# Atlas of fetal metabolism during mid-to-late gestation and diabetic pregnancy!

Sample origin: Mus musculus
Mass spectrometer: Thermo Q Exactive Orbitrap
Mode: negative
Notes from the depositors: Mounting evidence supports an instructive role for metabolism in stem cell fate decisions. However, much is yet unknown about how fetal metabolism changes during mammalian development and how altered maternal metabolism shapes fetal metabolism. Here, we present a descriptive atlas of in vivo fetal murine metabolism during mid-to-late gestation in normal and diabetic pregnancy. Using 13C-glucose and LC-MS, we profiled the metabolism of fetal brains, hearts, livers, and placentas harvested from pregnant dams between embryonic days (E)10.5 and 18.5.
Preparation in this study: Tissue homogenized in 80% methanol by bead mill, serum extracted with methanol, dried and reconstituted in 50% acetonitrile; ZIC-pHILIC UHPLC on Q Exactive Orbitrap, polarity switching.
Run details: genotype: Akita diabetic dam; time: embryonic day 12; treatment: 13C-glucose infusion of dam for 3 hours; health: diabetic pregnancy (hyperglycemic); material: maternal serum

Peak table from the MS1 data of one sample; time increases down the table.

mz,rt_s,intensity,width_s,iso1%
162.902,999,1.8e5,19,-
416.897,999,1.7e5,19,-
633.291,999,1.6e5,19,-
184.898,999,1.6e5,19,-
205.005,999,1.6e5,25,-
122.976,999,1.5e5,22,-
866.713,999,1.5e5,19,-
332.899,999,1.4e5,29,-
663.804,999,1.2e5,19,-
312.970,999,7.7e4,22,-
303.908,1002,5.2e5,16,-
601.803,1002,4.7e5,16,-
449.858,1002,4.6e5,16,-
204.969,1002,4.1e5,25,-
758.749,1002,3.9e5,16,-
401.078,1002,3.9e5,22,-
399.881,1002,3.8e5,19,-
205.964,1002,3.7e5,12,-
182.987,1002,3.6e5,22,-
802.738,1002,3.5e5,19,-
613.295,1002,3.5e5,16,-
560.314,1002,3.5e5,13,47
81.989,1002,3.4e5,22,-
707.766,1002,3.3e5,16,-
383.887,1002,3.2e5,19,-
256.926,1002,3.2e5,22,-
844.719,1002,3.1e5,26,-
164.976,1002,3.0e5,25,-
489.851,1002,2.9e5,19,-
877.703,1002,2.9e5,23,-
91.637,1002,2.7e5,16,-
749.757,1002,2.7e5,13,-
568.830,1002,2.7e5,9,-
686.272,1002,2.6e5,19,-
180.959,1002,2.4e5,19,-
970.677,1002,2.2e5,19,-
261.916,1002,2.0e5,13,-
362.889,1002,2.0e5,19,-
537.829,1002,1.9e5,19,-
296.918,1002,1.9e5,22,-
655.286,1002,1.9e5,19,-
91.242,1002,1.7e5,19,-
271.937,1002,1.7e5,19,-
163.992,1002,1.7e5,22,-
131.966,1002,1.6e5,25,-
495.839,1002,1.6e5,26,-
73.726,1002,1.6e5,22,-
143.990,1002,1.6e5,19,-
321.913,1002,1.6e5,19,-
100.217,1002,1.5e5,16,-
719.259,1002,1.5e5,29,-
139.992,1002,1.5e5,19,-
99.005,1002,1.3e5,19,-
199.954,1002,1.3e5,19,-
83.724,1002,1.3e5,16,-
855.721,1002,1.2e5,19,-
438.863,1002,1.2e5,19,-
402.882,1002,1.2e5,19,-
290.931,1002,1.1e5,19,-
168.971,1002,1.1e5,29,-
103.410,1002,7.0e4,19,-
147.961,1005,5.2e5,25,-
100.987,1005,4.1e5,22,-
294.961,1005,3.8e5,16,-
100.958,1005,3.7e5,29,-
250.939,1005,2.9e5,22,-
166.981,1005,2.9e5,22,-
400.959,1005,2.8e5,12,-
122.972,1005,2.7e5,29,-
431.866,1005,2.4e5,16,-
124.000,1005,2.4e5,32,-
693.758,1005,2.2e5,12,-
206.982,1005,2.1e5,15,-
183.023,1005,2.1e5,25,-
140.996,1005,2.1e5,16,-
162.983,1005,1.9e5,19,-
228.885,1005,1.9e5,22,-
184.995,1005,1.8e5,22,-
188.954,1005,1.5e5,25,-
143.031,1005,1.5e5,29,-
184.975,1005,1.4e5,25,-
165.013,1005,1.4e5,29,-
465.853,1005,1.4e5,19,-
109.984,1005,1.3e5,15,-
184.902,1005,1.3e5,22,-
84.989,1005,1.1e5,32,-
144.994,1005,1.0e5,22,-
144.927,1005,9.1e4,22,-
246.897,1005,8.6e4,16,-
734.731,1008,5.2e5,12,-
302.889,1008,4.3e5,12,-
567.799,1008,3.7e5,12,-
461.835,1008,3.5e5,9,-
946.659,1008,3.1e5,12,-
266.928,1008,2.3e5,32,-
100.998,1008,1.6e5,29,-
248.995,1008,1.0e5,22,-
188.900,1008,9.5e4,29,-
166.985,1008,8.8e4,22,-
182.896,1008,7.8e4,59,-
293.897,1012,5.1e5,13,-
123.003,1012,4.7e5,35,-
253.905,1012,4.1e5,16,-
100.988,1012,3.3e5,29,-
359.869,1012,3.1e5,13,-
290.892,1012,1.9e5,13,-
122.948,1012,1.7e5,22,-
122.975,1012,1.4e5,26,-
122.956,1012,1.3e5,22,-
138.957,1012,1.2e5,23,-
122.946,1012,1.1e5,25,-
410.832,1015,5.8e5,13,-
266.913,1015,3.5e5,16,-
224.920,1015,6.0e4,20,-
161.956,1018,5.7e5,20,-
384.814,1018,3.9e5,10,-
269.879,1018,3.9e5,13,-
306.866,1018,3.3e5,17,-
244.930,1018,3.1e5,20,-
158.948,1018,2.5e5,17,-
163.935,1018,1.1e5,17,-
180.951,1018,1.1e5,13,-
181.946,1018,9.8e4,16,-
180.987,1018,5.8e4,13,-
382.842,1021,4.9e5,17,-
116.925,1021,3.9e5,20,-
482.733,1021,3.4e5,13,-
564.717,1021,3.3e5,10,-
504.780,1021,3.3e5,10,-
285.853,1021,3.2e5,13,-
400.788,1021,3.0e5,17,-
116.962,1021,2.7e5,27,-
444.777,1021,2.4e5,10,-
360.834,1021,2.3e5,13,-
284.884,1021,2.2e5,17,-
138.921,1021,2.2e5,17,-
203.907,1021,2.1e5,17,-
602.672,1021,2.1e5,17,-
542.735,1021,2.0e5,10,-
194.906,1021,1.7e5,17,-
160.940,1021,1.4e5,10,-
160.895,1021,1.3e5,20,-
182.995,1021,1.3e5,20,-
182.936,1021,1.2e5,95,-
604.735,1021,1.2e5,10,-
182.904,1021,1.1e5,17,-
384.840,1021,1.1e5,13,-
240.894,1021,1.1e5,17,-
198.893,1021,1.0e5,17,-
116.949,1021,8.4e4,17,-
298.875,1021,7.7e4,17,-
496.709,1025,5.8e5,17,-
116.973,1025,5.6e5,27,-
520.753,1025,5.3e5,17,-
116.953,1025,4.0e5,17,-
116.954,1025,4.0e5,24,-
115.974,1025,3.7e5,24,-
580.691,1025,3.2e5,13,-
416.762,1025,3.0e5,17,-
460.751,1025,2.7e5,17,-
596.665,1025,2.7e5,14,-
498.707,1025,2.6e5,17,-
558.709,1025,2.4e5,14,-
376.808,1025,2.2e5,13,-
620.709,1025,2.0e5,14,-
160.971,1025,1.9e5,17,-
72.975,1025,1.9e5,17,-
658.665,1025,1.8e5,14,-
198.936,1025,1.8e5,20,-
236.901,1025,1.8e5,20,-
522.751,1025,1.7e5,17,-
160.941,1025,1.6e5,10,-
154.936,1025,1.5e5,20,-
598.663,1025,1.4e5,14,-
642.691,1025,1.4e5,13,-
560.707,1025,1.2e5,14,-
280.849,1025,1.2e5,13,-
341.819,1025,1.2e5,13,-
159.964,1025,1.1e5,24,-
582.689,1025,1.0e5,13,-
660.664,1025,9.2e4,14,-
622.708,1025,8.4e4,10,-
179.928,1025,7.8e4,17,-
718.603,1025,7.6e4,10,-
287.851,1025,6.5e4,13,-
72.951,1025,6.0e4,24,-
150.945,1025,5.9e4,17,-
134.924,1025,4.4e4,24,-
118.970,1025,4.4e4,17,-
500.706,1025,3.6e4,20,-
177.930,1028,4.8e5,20,-
242.894,1028,4.5e5,20,-
430.737,1028,4.1e5,17,-
256.869,1028,4.0e5,17,-
512.682,1028,3.8e5,17,-
400.814,1028,3.6e5,17,-
240.856,1028,3.4e5,20,-
360.860,1028,3.3e5,20,-
476.725,1028,2.9e5,17,-
538.725,1028,2.9e5,17,-
498.772,1028,2.5e5,14,-
636.683,1028,2.5e5,17,-
301.827,1028,2.5e5,14,-
141.972,1028,2.4e5,27,-
97.982,1028,2.4e5,27,-
514.681,1028,2.2e5,14,-
574.683,1028,2.1e5,20,-
340.811,1028,1.9e5,17,-
392.782,1028,1.6e5,17,-
432.735,1028,1.6e5,17,-
174.923,1028,1.5e5,20,-
134.968,1028,1.5e5,24,-
612.638,1028,1.4e5,17,-
638.681,1028,1.4e5,17,-
159.005,1028,1.4e5,24,-
232.904,1028,1.4e5,20,-
296.822,1028,1.3e5,10,-
576.681,1028,1.3e5,14,-
202.900,1028,1.1e5,17,-
598.727,1028,1.0e5,17,-
696.620,1028,1.0e5,20,-
676.637,1028,1.0e5,17,36
440.767,1028,9.8e4,17,-
196.924,1028,9.7e4,17,-
401.782,1028,9.3e4,14,-
378.767,1028,9.3e4,10,-
362.858,1028,8.8e4,14,-
179.909,1028,8.6e4,17,-
357.793,1028,8.6e4,10,-
500.770,1028,8.6e4,14,-
97.963,1028,8.3e4,14,-
698.619,1028,8.1e4,14,-
303.825,1028,8.0e4,10,-
219.881,1028,7.7e4,17,-
100.963,1028,7.6e4,27,-
614.637,1028,7.5e4,17,-
182.909,1028,7.1e4,20,-
244.892,1028,7.1e4,17,-
240.862,1028,6.8e4,14,-
115.002,1028,6.5e4,14,-
114.979,1028,6.4e4,24,-
314.849,1028,6.1e4,14,-
158.910,1028,5.9e4,17,-
478.724,1028,5.8e4,14,-
516.718,1028,5.4e4,21,-
340.829,1028,5.4e4,14,-
119.000,1028,5.3e4,20,-
650.594,1028,4.9e4,17,-
176.937,1028,4.8e4,21,-
302.856,1028,4.8e4,14,-
130.973,1028,4.7e4,24,-
115.015,1028,4.2e4,17,-
772.532,1028,3.6e4,17,-
116.944,1032,5.5e5,24,-
161.002,1032,2.0e5,17,-
72.985,1032,1.9e5,24,-
116.923,1032,1.9e5,27,-
198.978,1032,1.9e5,20,-
236.956,1032,1.8e5,17,-
674.638,1032,1.7e5,17,-
154.965,1032,1.5e5,20,-
116.975,1032,1.4e5,17,-
183.028,1032,1.1e5,63,-
712.595,1032,8.0e4,17,-
72.966,1032,7.3e4,17,-
266.009,1032,5.1e4,24,-
524.705,1032,4.4e4,14,-
118.942,1032,4.2e4,17,-
140.018,1032,4.1e4,20,-
154.940,1032,3.9e4,14,-
120.960,1032,3.6e4,14,-
628.664,1032,3.4e4,14,-
116.945,1035,4.0e5,17,-
194.948,1035,8.7e4,34,-
202.916,1035,6.6e4,31,-
566.695,1035,4.4e4,14,-
585.674,1035,3.9e4,17,-
517.717,1035,3.3e4,21,-
812.551,1035,3.2e4,14,-
617.673,1035,2.9e4,14,-
74.023,1035,2.7e4,355,-
72.976,1039,6.3e4,24,-
94.969,1039,2.1e4,21,-
115.002,1042,6.6e4,14,-
664.673,1046,2.6e4,14,-
520.727,1049,2.7e4,18,-
648.699,1049,1.8e4,14,-
464.761,1052,1.4e5,22,-
548.743,1052,4.1e4,18,-
586.699,1052,3.6e4,18,-
570.725,1052,3.2e4,18,-
504.754,1052,2.8e4,18,-
686.656,1052,2.1e4,14,-
380.821,1052,1.8e4,14,-
117.953,1052,1.8e4,22,-
526.761,1052,1.6e4,15,-
406.822,1052,1.5e4,21,-
161.943,1052,1.4e4,14,-
382.816,1056,1.5e5,21,-
304.868,1056,1.3e5,29,-
448.788,1056,1.3e5,25,-
426.806,1056,5.0e4,21,-
384.814,1056,3.3e4,21,-
488.780,1056,3.3e4,18,-
364.847,1056,3.0e4,22,-
182.946,1056,2.8e4,32,-
532.769,1056,2.7e4,25,-
450.786,1056,2.6e4,18,-
324.855,1056,1.9e4,25,-
486.784,1056,1.9e4,18,-
360.835,1056,1.9e4,18,-
306.866,1056,1.8e4,29,-
269.879,1056,1.6e4,22,-
488.806,1056,1.6e4,15,-
326.850,1060,2.8e5,32,3
366.842,1060,1.4e5,33,-
388.850,1060,3.3e4,25,-
472.807,1060,2.7e4,29,-
554.751,1060,2.6e4,25,-
368.840,1060,2.2e4,29,-
256.863,1060,2.1e4,29,-
296.855,1060,1.8e4,29,-
480.782,1060,1.7e4,47,-
332.865,1060,1.6e4,69,-
482.775,1060,1.4e4,22,-
146.985,1060,1.4e4,32,-
432.814,1063,1.1e5,29,-
216.930,1063,6.6e4,54,-
210.925,1063,5.1e4,90,-
282.902,1063,4.8e4,51,-
174.916,1063,2.9e4,112,-
410.832,1063,2.6e4,25,-
185.028,1063,2.5e4,22,-
101.979,1063,2.2e4,104,-
538.777,1063,2.1e4,22,-
308.881,1063,2.0e4,43,-
514.769,1063,1.9e4,29,-
516.795,1063,1.7e4,32,-
287.991,1063,1.7e4,51,-
404.838,1063,1.6e4,25,-
244.905,1067,4.3e5,54,3
310.876,1067,2.5e5,58,-
182.898,1067,8.1e4,35,-
288.895,1067,7.5e4,54,-
416.841,1067,7.1e4,47,-
348.873,1067,2.4e4,43,-
458.802,1067,2.1e4,51,-
492.788,1067,1.9e4,54,-
456.833,1067,1.8e4,47,-
388.865,1067,1.6e4,40,-
453.797,1067,1.4e4,43,-
398.835,1067,1.4e4,72,-
564.766,1067,1.4e4,69,-
350.869,1071,1.2e5,51,-
240.889,1071,3.8e4,69,-
442.828,1071,2.8e4,108,-
250.918,1071,2.6e4,72,-
464.808,1071,2.0e4,51,-
346.852,1071,1.6e4,76,-
270.892,1074,5.0e4,256,-
327.984,1074,2.5e4,79,-
358.845,1074,2.5e4,90,-
312.874,1074,1.9e4,47,-
372.876,1074,1.6e4,47,-
182.895,1078,8.0e4,25,-
392.833,1078,3.6e4,133,-
382.862,1078,1.8e4,83,-
384.841,1078,1.6e4,72,-
448.834,1078,1.6e4,86,-
394.858,1078,1.5e4,58,-
183.027,1081,8.5e4,32,-
334.895,1081,7.3e4,104,-
476.815,1081,2.7e4,140,-
292.874,1081,2.1e4,101,-
393.955,1081,2.1e4,72,-
166.050,1081,2.1e4,46,-
228.930,1085,3.3e5,234,3
166.956,1085,1.4e5,320,-
162.959,1085,1.0e5,283,-
182.938,1085,7.4e4,36,-
400.866,1085,3.1e4,76,-
280.881,1085,2.4e4,69,-
498.796,1085,2.2e4,76,-
188.938,1089,4.3e5,276,3
184.966,1089,1.9e5,320,-
206.948,1089,1.5e5,317,-
482.822,1089,1.8e4,129,-
437.823,1089,1.5e4,175,-
122.966,1092,4.9e5,320,-
294.902,1092,1.2e5,193,-
266.928,1092,4.4e4,273,-
272.921,1092,3.5e4,217,-
184.987,1092,2.9e4,72,-
182.997,1092,2.5e4,29,-
426.853,1092,1.9e4,182,-
386.845,1092,1.8e4,272,-
171.959,1096,3.0e4,200,-
312.913,1099,4.8e4,192,-
370.850,1099,4.1e4,310,29
352.840,1099,2.0e4,122,-
